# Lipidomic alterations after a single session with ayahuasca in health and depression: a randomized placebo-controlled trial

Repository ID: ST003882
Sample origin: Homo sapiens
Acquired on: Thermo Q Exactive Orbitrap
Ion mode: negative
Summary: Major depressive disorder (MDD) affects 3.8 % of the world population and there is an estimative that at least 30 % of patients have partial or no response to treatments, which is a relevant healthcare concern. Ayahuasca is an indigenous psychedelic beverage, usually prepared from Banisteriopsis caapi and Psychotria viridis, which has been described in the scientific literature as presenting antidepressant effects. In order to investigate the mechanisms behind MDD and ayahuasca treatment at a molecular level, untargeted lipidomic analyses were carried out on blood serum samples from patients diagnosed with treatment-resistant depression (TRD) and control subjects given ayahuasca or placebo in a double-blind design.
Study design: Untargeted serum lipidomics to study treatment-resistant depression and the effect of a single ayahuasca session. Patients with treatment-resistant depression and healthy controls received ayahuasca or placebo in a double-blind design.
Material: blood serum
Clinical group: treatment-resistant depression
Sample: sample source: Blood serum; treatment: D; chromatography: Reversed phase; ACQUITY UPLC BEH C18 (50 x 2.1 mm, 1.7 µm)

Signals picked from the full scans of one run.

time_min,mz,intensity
13.38,452.2941,4.4e5
13.38,386.9828,3.4e5
13.38,342.9489,3.2e5
13.38,270.9751,2.7e5
13.38,232.9787,2.5e5
13.38,506.9548,2.3e5
13.38,343.1761,2.3e5
13.38,352.9779,1.8e5
13.39,213.0769,3.7e5
13.39,519.0313,3.6e5
13.39,516.9513,2.7e5
13.40,580.9691,4.0e5
13.40,510.9175,3.9e5
13.40,437.0273,3.1e5
13.40,750.9090,3.0e5
13.40,434.9808,2.7e5
13.40,489.2483,2.0e5
13.40,149.0094,1.7e5
13.41,688.9884,3.7e5
13.41,351.0159,3.5e5
13.41,832.9126,3.3e5
13.41,866.5902,3.1e5
13.41,462.9691,2.9e5
13.41,319.0335,2.7e5
13.41,569.9506,2.6e5
13.41,336.9518,2.2e5
13.41,351.9513,1.7e5
13.42,650.9506,4.9e5
13.42,541.9729,4.7e5
13.42,558.9876,4.5e5
13.42,427.0020,4.2e5
13.42,738.9593,4.1e5
13.42,385.0021,3.7e5
13.42,221.9992,3.6e5
13.42,336.9663,3.2e5
13.42,189.9794,3.0e5
13.42,498.9660,2.9e5
13.42,433.0192,2.5e5
13.42,740.9214,2.4e5
13.42,392.1565,2.0e5
